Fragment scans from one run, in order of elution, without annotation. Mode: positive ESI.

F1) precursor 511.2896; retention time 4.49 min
[131.089, 33%]
[133.105, 48%]
[145.106, 45%]
[157.106, 77%]
[159.122, 45%]
[211.154, 41%]
[253.203, 97%]
[351.174, 50%]
[395.307, 100%]
[396.310, 33%]

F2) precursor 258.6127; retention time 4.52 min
[95.052, 5%]
[105.037, 100%]
[106.041, 12%]
[160.997, 10%]
[163.081, 46%]
[164.084, 7%]
[179.008, 24%]
[197.019, 42%]
[198.023, 4%]
[215.030, 58%]

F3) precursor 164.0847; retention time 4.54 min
[77.042, 20%]
[95.053, 28%]
[105.039, 100%]
[106.042, 7%]

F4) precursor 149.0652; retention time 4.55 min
[77.042, 22%]
[95.053, 35%]
[105.039, 100%]
[106.046, 7%]
[149.065, 17%]

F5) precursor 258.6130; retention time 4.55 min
[95.053, 5%]
[105.038, 100%]
[106.041, 11%]
[160.997, 9%]
[163.081, 40%]
[164.085, 5%]
[179.008, 21%]
[197.019, 40%]
[215.031, 60%]
[216.033, 5%]

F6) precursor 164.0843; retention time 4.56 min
[77.042, 22%]
[95.053, 33%]
[105.039, 100%]
[106.042, 7%]

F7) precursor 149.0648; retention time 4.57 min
[77.042, 26%]
[95.053, 25%]
[96.056, 4%]
[105.039, 100%]
[106.041, 6%]
[149.065, 14%]

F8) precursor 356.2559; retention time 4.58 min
[85.032, 51%]
[93.073, 30%]
[105.037, 16%]
[107.089, 24%]
[109.105, 20%]
[135.122, 100%]
[144.107, 25%]
[153.132, 71%]
[232.127, 68%]
[356.257, 98%]

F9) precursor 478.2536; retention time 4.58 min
[105.037, 19%]
[163.081, 100%]
[164.084, 11%]
[239.136, 23%]
[478.252, 23%]

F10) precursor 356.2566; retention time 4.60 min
[85.032, 22%]
[93.073, 27%]
[105.039, 13%]
[107.090, 29%]
[109.106, 13%]
[135.122, 77%]
[144.107, 21%]
[153.132, 100%]
[232.126, 30%]
[356.257, 74%]

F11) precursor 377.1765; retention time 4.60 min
[105.038, 21%]
[179.008, 22%]
[197.019, 42%]
[197.091, 25%]
[206.096, 12%]
[209.076, 14%]
[215.031, 73%]
[258.111, 100%]
[295.096, 47%]
[313.108, 26%]

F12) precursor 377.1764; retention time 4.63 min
[105.038, 23%]
[179.008, 23%]
[197.019, 40%]
[197.091, 25%]
[206.095, 13%]
[209.076, 12%]
[215.030, 70%]
[258.111, 100%]
[295.096, 51%]
[313.107, 29%]

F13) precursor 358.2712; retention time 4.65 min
[81.073, 34%]
[85.032, 7%]
[95.089, 81%]
[137.137, 100%]
[138.140, 9%]
[144.107, 17%]
[145.054, 6%]
[155.148, 57%]
[299.195, 9%]
[358.271, 92%]

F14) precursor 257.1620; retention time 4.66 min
[85.032, 11%]
[105.037, 100%]
[106.041, 10%]
[160.997, 8%]
[162.118, 13%]
[163.080, 46%]
[164.084, 6%]
[179.007, 15%]
[197.019, 29%]
[215.030, 48%]

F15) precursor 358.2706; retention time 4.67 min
[81.073, 43%]
[85.032, 7%]
[95.089, 92%]
[96.092, 6%]
[137.137, 100%]
[138.140, 9%]
[144.106, 18%]
[155.148, 54%]
[299.195, 7%]
[358.271, 79%]

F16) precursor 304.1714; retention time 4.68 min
[105.037, 35%]
[179.008, 23%]
[197.018, 60%]
[209.076, 22%]
[215.030, 100%]
[229.082, 20%]
[231.098, 18%]
[247.094, 48%]
[269.114, 35%]
[287.125, 45%]

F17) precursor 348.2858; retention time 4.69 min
[81.074, 34%]
[109.104, 100%]
[149.137, 46%]
[155.111, 88%]
[173.123, 60%]
[229.083, 34%]
[247.093, 77%]
[269.115, 43%]
[277.225, 35%]
[287.126, 45%]

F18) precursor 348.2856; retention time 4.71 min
[109.105, 76%]
[125.099, 36%]
[149.137, 51%]
[155.111, 93%]
[173.123, 100%]
[195.145, 48%]
[229.083, 35%]
[247.091, 60%]
[277.224, 49%]
[287.124, 37%]

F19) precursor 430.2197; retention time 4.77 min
[89.062, 5%]
[105.036, 12%]
[113.064, 6%]
[149.064, 100%]
[150.067, 10%]
[159.070, 5%]
[175.115, 8%]
[193.092, 5%]
[235.139, 14%]
[247.123, 5%]

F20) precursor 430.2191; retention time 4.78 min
[105.036, 12%]
[115.043, 4%]
[131.090, 4%]
[133.105, 4%]
[149.063, 100%]
[150.066, 10%]
[159.070, 5%]
[175.115, 10%]
[193.090, 4%]
[235.139, 25%]

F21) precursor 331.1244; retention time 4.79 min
[105.036, 33%]
[149.063, 100%]
[150.067, 11%]
[331.125, 15%]

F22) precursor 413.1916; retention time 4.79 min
[105.036, 24%]
[113.064, 7%]
[119.088, 7%]
[121.068, 7%]
[125.099, 12%]
[149.063, 100%]
[150.067, 12%]
[189.115, 7%]
[235.137, 8%]
[261.119, 7%]

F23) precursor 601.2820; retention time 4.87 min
[243.118, 3%]
[285.129, 16%]
[286.134, 4%]
[299.146, 100%]
[300.149, 20%]
[301.153, 3%]
[303.142, 8%]
[365.144, 6%]

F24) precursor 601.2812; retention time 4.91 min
[243.119, 6%]
[261.116, 4%]
[285.130, 16%]
[286.132, 4%]
[299.146, 100%]
[300.149, 20%]
[303.140, 13%]
[365.146, 9%]

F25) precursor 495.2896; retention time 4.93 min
[133.104, 29%]
[175.115, 34%]
[253.202, 34%]
[261.116, 100%]
[351.170, 29%]
[351.313, 24%]
[377.168, 24%]
[437.189, 36%]
[492.261, 80%]
[493.265, 43%]

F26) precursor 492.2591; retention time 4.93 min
[131.087, 16%]
[133.103, 20%]
[157.105, 16%]
[175.116, 36%]
[235.139, 24%]
[253.199, 13%]
[351.171, 22%]
[351.313, 17%]
[448.272, 16%]
[492.261, 100%]

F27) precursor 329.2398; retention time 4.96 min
[85.030, 11%]
[105.036, 25%]
[109.104, 8%]
[139.114, 13%]
[149.062, 100%]
[151.114, 6%]
[155.109, 6%]
[157.126, 15%]
[173.121, 5%]
[293.217, 16%]

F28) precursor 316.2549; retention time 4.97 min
[85.031, 15%]
[105.036, 40%]
[106.039, 3%]
[149.062, 100%]
[150.066, 12%]
[316.256, 5%]

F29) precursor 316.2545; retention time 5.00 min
[85.030, 23%]
[105.036, 38%]
[106.038, 3%]
[149.062, 100%]
[150.066, 11%]
[316.255, 5%]

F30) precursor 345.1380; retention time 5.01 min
[105.035, 86%]
[121.104, 5%]
[135.047, 26%]
[149.062, 17%]
[157.126, 6%]
[163.078, 100%]
[164.081, 10%]
[179.074, 37%]
[293.218, 5%]
[345.139, 12%]

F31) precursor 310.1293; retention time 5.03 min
[71.015, 12%]
[86.991, 3%]
[100.023, 13%]
[116.018, 33%]
[118.034, 22%]
[166.959, 100%]
[167.962, 3%]
[168.955, 4%]
[184.971, 8%]

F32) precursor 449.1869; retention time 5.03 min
[133.105, 2%]
[149.063, 4%]
[163.078, 3%]
[233.080, 2%]
[327.148, 2%]
[333.101, 13%]
[334.103, 3%]
[446.256, 2%]
[447.286, 4%]
[449.186, 100%]

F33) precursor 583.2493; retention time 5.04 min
[143.088, 21%]
[201.131, 24%]
[343.160, 11%]
[355.270, 9%]
[403.180, 21%]
[463.203, 41%]
[464.207, 8%]
[523.226, 65%]
[524.229, 19%]
[583.249, 100%]

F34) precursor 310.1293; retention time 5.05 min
[71.016, 11%]
[100.023, 14%]
[105.037, 4%]
[116.018, 35%]
[118.034, 25%]
[149.099, 4%]
[166.958, 100%]
[167.961, 4%]
[168.956, 5%]
[184.971, 8%]

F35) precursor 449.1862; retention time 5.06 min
[131.086, 1%]
[149.061, 2%]
[233.082, 3%]
[257.103, 1%]
[333.100, 26%]
[334.103, 4%]
[446.249, 2%]
[447.243, 2%]
[447.269, 2%]
[449.187, 100%]

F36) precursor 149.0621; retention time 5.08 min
[77.041, 22%]
[95.051, 42%]
[105.037, 100%]
[106.041, 11%]
[149.063, 24%]

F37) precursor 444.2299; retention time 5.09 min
[105.035, 44%]
[133.067, 99%]
[149.063, 100%]
[150.068, 13%]
[159.067, 10%]
[163.078, 81%]
[164.084, 11%]
[193.090, 13%]
[233.082, 46%]
[234.088, 8%]

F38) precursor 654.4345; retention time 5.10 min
[126.057, 13%]
[138.057, 16%]
[144.068, 4%]
[165.093, 4%]
[168.067, 8%]
[186.079, 10%]
[204.090, 36%]
[205.093, 5%]
[337.110, 100%]
[338.113, 27%]

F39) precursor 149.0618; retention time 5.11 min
[77.040, 14%]
[95.050, 40%]
[105.037, 100%]
[106.039, 8%]
[149.060, 13%]

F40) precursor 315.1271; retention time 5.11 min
[105.035, 38%]
[106.039, 4%]
[121.067, 17%]
[149.062, 100%]
[150.065, 8%]
[201.082, 5%]
[202.090, 4%]
[272.168, 5%]

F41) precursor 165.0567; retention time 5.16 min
[65.041, 5%]
[77.041, 15%]
[93.035, 4%]
[95.051, 16%]
[105.036, 58%]
[106.038, 9%]
[111.045, 9%]
[121.030, 100%]
[122.034, 8%]
[165.056, 9%]

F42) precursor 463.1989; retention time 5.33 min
[126.023, 2%]
[149.060, 2%]
[149.134, 2%]
[159.121, 2%]
[233.080, 5%]
[347.113, 18%]
[348.115, 4%]
[461.253, 1%]
[461.280, 2%]
[463.199, 100%]

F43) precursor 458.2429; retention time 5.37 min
[105.035, 15%]
[115.040, 4%]
[149.061, 100%]
[150.064, 10%]
[159.067, 6%]
[163.077, 20%]
[173.080, 6%]
[193.086, 6%]
[233.079, 5%]
[347.111, 9%]

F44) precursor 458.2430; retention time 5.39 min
[105.034, 31%]
[127.077, 9%]
[149.061, 100%]
[150.062, 10%]
[159.069, 8%]
[163.078, 49%]
[173.083, 7%]
[227.129, 6%]
[261.134, 7%]
[347.109, 11%]

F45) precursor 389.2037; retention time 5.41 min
[140.006, 100%]
[154.003, 96%]
[163.008, 87%]
[182.035, 62%]
[210.066, 44%]
[219.056, 58%]
[237.065, 64%]
[265.060, 54%]
[306.999, 41%]
[321.123, 55%]

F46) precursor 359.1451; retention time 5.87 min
[105.032, 65%]
[121.027, 100%]
[122.030, 8%]
[163.073, 76%]
[164.076, 10%]
[179.068, 68%]
[180.070, 6%]

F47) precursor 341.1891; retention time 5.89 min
[95.049, 5%]
[105.032, 100%]
[106.036, 5%]
[107.085, 4%]
[121.100, 5%]
[163.073, 93%]
[164.073, 7%]
[269.136, 8%]
[285.126, 12%]
[341.190, 96%]

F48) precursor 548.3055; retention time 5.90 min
[233.074, 26%]
[335.214, 18%]
[336.221, 7%]
[337.100, 74%]
[338.105, 18%]
[431.275, 8%]
[505.318, 7%]
[545.344, 24%]
[546.347, 13%]
[548.306, 100%]

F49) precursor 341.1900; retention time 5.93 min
[105.032, 100%]
[106.035, 6%]
[149.058, 5%]
[161.057, 6%]
[163.073, 96%]
[164.076, 6%]
[172.942, 5%]
[269.135, 7%]
[285.129, 12%]
[341.189, 44%]

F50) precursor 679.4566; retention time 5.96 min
[335.215, 2%]
[337.101, 20%]
[338.103, 4%]
[363.116, 4%]
[365.131, 44%]
[366.135, 10%]
[367.142, 2%]
[367.210, 2%]
[677.437, 5%]
[679.453, 100%]

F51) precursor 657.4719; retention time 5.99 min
[149.058, 8%]
[189.109, 7%]
[227.124, 13%]
[337.100, 57%]
[338.103, 100%]
[339.106, 100%]
[340.110, 67%]
[341.111, 10%]
[397.216, 6%]
[469.242, 9%]

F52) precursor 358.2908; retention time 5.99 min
[85.028, 11%]
[105.032, 94%]
[106.034, 12%]
[121.026, 42%]
[122.034, 7%]
[149.057, 100%]
[150.061, 15%]
[163.073, 53%]
[164.077, 8%]
[179.070, 45%]

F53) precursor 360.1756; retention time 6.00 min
[85.029, 6%]
[105.032, 67%]
[106.035, 6%]
[109.099, 7%]
[121.027, 36%]
[121.063, 6%]
[149.057, 100%]
[163.073, 39%]
[164.074, 6%]
[179.069, 29%]

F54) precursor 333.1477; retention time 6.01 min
[105.032, 28%]
[149.057, 100%]
[150.061, 11%]
[215.019, 3%]

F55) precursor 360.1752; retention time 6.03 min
[105.032, 30%]
[149.057, 100%]
[150.061, 14%]

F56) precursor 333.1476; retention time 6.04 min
[105.032, 28%]
[149.057, 100%]
[150.061, 11%]
[215.019, 4%]

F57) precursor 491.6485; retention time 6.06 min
[105.032, 41%]
[149.057, 62%]
[215.019, 12%]
[285.060, 9%]
[334.091, 100%]
[335.094, 13%]
[371.074, 13%]
[389.085, 10%]
[475.099, 28%]
[476.102, 8%]

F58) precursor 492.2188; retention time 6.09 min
[105.031, 39%]
[149.057, 68%]
[184.070, 17%]
[215.018, 12%]
[285.059, 9%]
[334.090, 100%]
[335.093, 12%]
[371.074, 12%]
[389.084, 10%]
[475.098, 27%]

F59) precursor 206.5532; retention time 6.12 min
[77.039, 10%]
[95.047, 20%]
[105.032, 100%]
[106.034, 7%]
[116.997, 12%]
[150.980, 11%]
[160.987, 20%]
[178.997, 43%]
[197.007, 66%]
[198.012, 7%]

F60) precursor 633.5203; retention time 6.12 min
[149.057, 100%]
[150.060, 10%]
[245.222, 6%]
[263.232, 11%]
[281.242, 23%]
[282.243, 4%]
[299.252, 14%]
[319.220, 7%]
[337.099, 48%]
[338.104, 8%]

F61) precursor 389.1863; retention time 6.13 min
[93.070, 3%]
[105.033, 9%]
[149.054, 5%]
[197.011, 3%]
[215.019, 6%]
[233.075, 100%]
[234.078, 8%]
[389.187, 86%]

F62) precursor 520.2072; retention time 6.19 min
[105.031, 12%]
[149.056, 100%]
[150.060, 10%]
[184.069, 15%]
[193.082, 9%]
[337.121, 4%]

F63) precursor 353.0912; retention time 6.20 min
[95.083, 5%]
[105.031, 5%]
[107.085, 5%]
[135.114, 4%]
[149.056, 10%]
[164.990, 5%]
[215.018, 6%]
[233.073, 100%]
[234.075, 6%]
[285.055, 5%]

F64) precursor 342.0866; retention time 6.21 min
[105.031, 95%]
[121.026, 21%]
[149.057, 22%]
[163.072, 63%]
[186.218, 14%]
[197.007, 27%]
[200.196, 15%]
[215.017, 40%]
[285.058, 18%]
[340.350, 100%]

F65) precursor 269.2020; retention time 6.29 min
[146.991, 29%]
[156.977, 40%]
[174.987, 89%]
[192.996, 100%]
[211.008, 25%]
[213.040, 31%]
[231.049, 38%]
[233.065, 29%]
[249.059, 100%]
[267.064, 23%]

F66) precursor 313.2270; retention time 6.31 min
[105.031, 34%]
[149.056, 100%]
[150.059, 6%]
[293.204, 8%]
[313.228, 23%]

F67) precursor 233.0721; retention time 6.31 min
[73.027, 21%]
[101.021, 100%]
[102.025, 9%]
[128.978, 9%]
[145.014, 4%]
[146.993, 7%]
[156.974, 7%]
[163.020, 5%]
[192.998, 11%]
[215.018, 6%]

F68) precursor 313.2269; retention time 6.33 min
[105.031, 36%]
[149.056, 100%]
[150.060, 5%]
[293.202, 4%]
[313.227, 20%]

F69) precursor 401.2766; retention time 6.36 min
[105.030, 1%]
[149.055, 1%]
[271.066, 1%]
[289.075, 1%]
[345.133, 3%]
[346.138, 1%]
[399.296, 1%]
[401.276, 100%]

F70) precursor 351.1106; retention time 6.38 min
[71.083, 3%]
[89.057, 12%]
[105.033, 4%]
[133.083, 3%]
[145.098, 3%]
[149.056, 3%]
[177.108, 3%]
[195.117, 4%]
[215.016, 6%]
[351.110, 100%]

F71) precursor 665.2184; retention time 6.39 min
[337.095, 76%]
[338.099, 15%]
[351.111, 100%]
[352.115, 21%]
[353.117, 3%]
[663.409, 6%]

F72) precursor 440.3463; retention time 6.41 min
[85.100, 28%]
[89.057, 62%]
[133.082, 100%]
[149.058, 22%]
[177.107, 40%]
[180.983, 36%]
[215.016, 17%]
[233.074, 21%]
[283.164, 50%]
[423.316, 19%]

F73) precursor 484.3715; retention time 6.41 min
[89.057, 72%]
[105.031, 16%]
[133.082, 100%]
[149.054, 16%]
[177.107, 38%]
[327.192, 21%]
[401.294, 19%]
[429.289, 21%]
[465.308, 18%]
[467.348, 21%]

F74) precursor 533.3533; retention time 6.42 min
[105.031, 6%]
[113.056, 2%]
[149.055, 72%]
[150.059, 6%]
[193.080, 9%]
[351.134, 2%]
[531.348, 6%]
[533.353, 100%]

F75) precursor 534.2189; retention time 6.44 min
[105.030, 9%]
[149.055, 100%]
[150.059, 11%]
[193.080, 10%]

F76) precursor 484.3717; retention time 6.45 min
[89.058, 54%]
[105.032, 74%]
[133.082, 100%]
[149.055, 70%]
[401.296, 43%]
[419.308, 46%]
[429.287, 73%]
[447.296, 42%]
[461.178, 45%]
[465.312, 46%]

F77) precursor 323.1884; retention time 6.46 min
[109.001, 11%]
[136.995, 100%]
[155.005, 12%]
[211.066, 4%]

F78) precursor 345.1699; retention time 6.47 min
[105.030, 70%]
[106.034, 7%]
[163.070, 64%]
[164.075, 7%]
[165.076, 3%]
[215.038, 14%]
[233.049, 18%]
[289.109, 51%]
[290.112, 6%]
[345.171, 100%]

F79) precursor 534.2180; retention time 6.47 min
[105.031, 9%]
[149.055, 100%]
[150.058, 10%]
[193.080, 10%]
[531.352, 4%]

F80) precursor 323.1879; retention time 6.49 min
[109.001, 12%]
[136.995, 100%]
[137.999, 4%]
[155.005, 12%]
[211.065, 4%]

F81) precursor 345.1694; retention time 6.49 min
[105.030, 100%]
[121.095, 5%]
[149.054, 6%]
[163.070, 84%]
[164.073, 13%]
[215.038, 4%]
[233.046, 14%]
[289.108, 30%]
[343.214, 6%]
[345.169, 67%]

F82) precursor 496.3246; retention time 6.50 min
[86.094, 4%]
[104.104, 23%]
[124.996, 5%]
[184.067, 100%]
[185.070, 6%]
[313.264, 5%]
[478.316, 4%]
[496.326, 22%]

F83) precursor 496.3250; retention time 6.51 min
[86.094, 5%]
[104.104, 24%]
[124.995, 7%]
[184.067, 100%]
[185.070, 6%]
[313.264, 5%]
[478.315, 4%]
[496.326, 17%]

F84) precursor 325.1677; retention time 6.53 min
[98.981, 46%]
[110.980, 26%]
[116.990, 4%]
[136.995, 15%]
[138.975, 65%]
[156.984, 100%]
[213.046, 9%]
[215.014, 4%]

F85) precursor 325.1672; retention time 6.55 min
[98.981, 43%]
[109.001, 7%]
[110.980, 26%]
[136.996, 15%]
[138.974, 61%]
[149.056, 4%]
[155.002, 5%]
[156.984, 100%]
[197.007, 5%]
[213.045, 11%]

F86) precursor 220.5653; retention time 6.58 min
[56.967, 8%]
[77.037, 14%]
[95.046, 14%]
[105.031, 100%]
[150.980, 20%]
[160.985, 13%]
[168.989, 12%]
[178.995, 26%]
[197.005, 65%]
[215.014, 88%]

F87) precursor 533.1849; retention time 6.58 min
[105.030, 80%]
[163.070, 71%]
[164.073, 8%]
[215.016, 10%]
[362.116, 84%]
[363.119, 11%]
[399.098, 10%]
[503.122, 100%]
[504.125, 31%]
[521.131, 12%]

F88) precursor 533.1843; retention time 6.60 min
[105.030, 97%]
[163.070, 74%]
[164.073, 9%]
[215.015, 12%]
[362.116, 81%]
[363.119, 10%]
[399.098, 10%]
[503.121, 100%]
[504.125, 34%]
[521.132, 13%]

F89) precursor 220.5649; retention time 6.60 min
[77.037, 7%]
[95.045, 14%]
[105.030, 80%]
[150.978, 19%]
[160.987, 8%]
[168.988, 10%]
[178.995, 36%]
[197.005, 68%]
[198.007, 8%]
[215.016, 100%]

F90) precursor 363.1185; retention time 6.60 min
[95.046, 3%]
[105.030, 100%]
[106.033, 13%]
[160.985, 3%]
[163.069, 43%]
[164.073, 11%]
[178.996, 7%]
[197.005, 13%]
[215.015, 21%]

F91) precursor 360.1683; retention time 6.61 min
[105.030, 100%]
[106.033, 7%]
[163.070, 89%]
[164.074, 7%]
[178.996, 4%]
[197.005, 8%]
[215.015, 13%]

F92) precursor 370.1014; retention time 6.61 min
[105.030, 100%]
[106.033, 9%]
[150.978, 9%]
[163.070, 38%]
[164.070, 5%]
[168.992, 5%]
[209.019, 11%]
[212.975, 4%]
[234.996, 4%]
[253.007, 20%]

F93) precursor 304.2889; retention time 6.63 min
[91.051, 94%]
[92.055, 6%]
[212.230, 100%]
[213.233, 12%]
[304.290, 79%]

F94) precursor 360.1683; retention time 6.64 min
[105.030, 97%]
[106.033, 6%]
[163.070, 100%]
[164.073, 8%]
[178.996, 4%]
[197.005, 6%]
[215.015, 10%]

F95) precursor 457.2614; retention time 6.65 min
[105.030, 1%]
[149.055, 1%]
[163.070, 1%]
[247.125, 1%]
[291.148, 1%]
[313.149, 1%]
[454.177, 1%]
[457.261, 100%]

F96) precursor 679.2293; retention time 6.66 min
[337.093, 100%]
[338.096, 21%]
[365.123, 72%]
[366.127, 17%]
[676.379, 9%]
[676.882, 7%]

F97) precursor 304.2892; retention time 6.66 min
[91.052, 82%]
[92.052, 4%]
[105.030, 8%]
[119.077, 4%]
[197.005, 5%]
[212.230, 100%]
[213.233, 20%]
[215.017, 5%]
[304.290, 86%]

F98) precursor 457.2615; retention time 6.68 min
[105.029, 1%]
[313.151, 1%]
[454.178, 6%]
[455.180, 2%]
[457.261, 100%]

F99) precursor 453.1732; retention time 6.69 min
[89.057, 4%]
[111.041, 3%]
[145.118, 5%]
[155.065, 21%]
[157.081, 6%]
[163.128, 8%]
[217.101, 3%]
[295.064, 3%]
[317.186, 4%]
[453.174, 100%]

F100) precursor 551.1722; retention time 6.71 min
[105.030, 12%]
[149.054, 100%]
[150.057, 10%]
[163.070, 3%]
[193.079, 7%]

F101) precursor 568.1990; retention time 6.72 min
[105.029, 10%]
[149.054, 100%]
[150.057, 9%]
[193.079, 12%]
[199.173, 11%]
[227.166, 23%]
[340.248, 12%]

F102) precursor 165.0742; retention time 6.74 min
[77.036, 22%]
[95.046, 32%]
[96.049, 3%]
[105.031, 100%]
[106.034, 14%]

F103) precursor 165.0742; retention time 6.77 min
[77.036, 23%]
[95.045, 33%]
[96.049, 3%]
[105.031, 100%]
[106.034, 15%]

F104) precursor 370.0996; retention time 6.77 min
[95.045, 4%]
[105.029, 100%]
[106.033, 7%]
[163.069, 43%]
[164.071, 5%]
[209.017, 4%]
[253.006, 8%]
[311.045, 4%]

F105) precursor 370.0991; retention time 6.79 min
[77.036, 3%]
[105.029, 100%]
[106.033, 6%]
[150.977, 3%]
[163.068, 40%]
[164.072, 4%]
[253.004, 5%]

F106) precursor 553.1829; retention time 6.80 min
[105.029, 10%]
[106.045, 7%]
[149.053, 12%]
[163.068, 12%]
[293.199, 3%]
[333.082, 25%]
[334.079, 3%]
[431.153, 14%]
[432.152, 4%]
[553.183, 100%]

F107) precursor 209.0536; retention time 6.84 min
[77.034, 6%]
[95.044, 13%]
[105.028, 100%]
[106.032, 8%]
[149.053, 28%]
[160.986, 5%]
[178.991, 24%]
[197.001, 19%]

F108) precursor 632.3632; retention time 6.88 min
[89.055, 56%]
[121.058, 38%]
[124.073, 27%]
[133.078, 100%]
[177.102, 48%]
[247.191, 49%]
[291.215, 25%]
[337.186, 46%]
[407.180, 25%]
[451.206, 25%]

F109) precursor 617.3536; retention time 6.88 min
[89.055, 65%]
[102.062, 23%]
[121.057, 45%]
[124.073, 30%]
[133.078, 100%]
[165.081, 20%]
[177.102, 45%]
[247.191, 46%]
[291.214, 29%]
[451.204, 23%]

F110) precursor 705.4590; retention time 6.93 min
[89.061, 49%]
[121.066, 29%]
[124.082, 24%]
[133.087, 100%]
[165.093, 21%]
[177.114, 47%]
[247.208, 53%]
[291.235, 42%]
[702.425, 51%]
[702.927, 42%]

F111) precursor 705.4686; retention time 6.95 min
[89.062, 58%]
[121.068, 34%]
[124.084, 23%]
[133.089, 100%]
[177.117, 47%]
[247.212, 58%]
[291.240, 42%]
[702.434, 68%]
[702.937, 55%]
[703.440, 27%]

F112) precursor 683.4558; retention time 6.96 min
[89.062, 53%]
[121.068, 41%]
[124.084, 22%]
[133.089, 100%]
[177.116, 47%]
[247.212, 57%]
[291.240, 38%]
[680.421, 78%]
[680.923, 57%]
[681.424, 30%]

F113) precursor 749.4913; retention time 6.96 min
[89.062, 47%]
[121.068, 23%]
[133.089, 100%]
[166.095, 19%]
[177.117, 49%]
[247.212, 57%]
[291.240, 41%]
[746.462, 71%]
[746.967, 58%]
[747.469, 30%]

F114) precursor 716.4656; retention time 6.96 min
[89.062, 63%]
[121.068, 23%]
[133.089, 100%]
[144.080, 23%]
[177.117, 53%]
[247.212, 62%]
[291.240, 48%]
[407.215, 23%]
[451.242, 29%]
[495.270, 20%]

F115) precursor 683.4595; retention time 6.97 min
[89.063, 59%]
[121.069, 36%]
[124.085, 22%]
[133.090, 100%]
[177.118, 47%]
[247.215, 59%]
[291.242, 40%]
[680.428, 100%]
[680.930, 66%]
[681.432, 38%]

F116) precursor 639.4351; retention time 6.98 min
[89.063, 53%]
[121.069, 44%]
[133.091, 95%]
[165.097, 23%]
[177.119, 41%]
[247.214, 57%]
[291.243, 32%]
[636.400, 100%]
[636.901, 74%]
[637.403, 34%]

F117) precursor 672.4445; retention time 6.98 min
[89.063, 68%]
[121.069, 30%]
[133.090, 100%]
[144.082, 24%]
[177.119, 56%]
[247.215, 72%]
[291.242, 58%]
[407.219, 34%]
[451.246, 33%]
[495.275, 29%]

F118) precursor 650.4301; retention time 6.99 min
[89.063, 56%]
[121.069, 29%]
[133.090, 100%]
[144.082, 26%]
[177.119, 52%]
[247.214, 73%]
[291.243, 49%]
[407.218, 33%]
[451.247, 40%]
[495.274, 29%]

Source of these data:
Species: Homo sapiens
MS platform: maXis
Preparation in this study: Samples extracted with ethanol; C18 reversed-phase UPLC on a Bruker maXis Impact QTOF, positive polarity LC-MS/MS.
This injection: material: feces; clinical group: healthy late preterm infant; method: C18 RP-UPLC maXis Impact positive mode
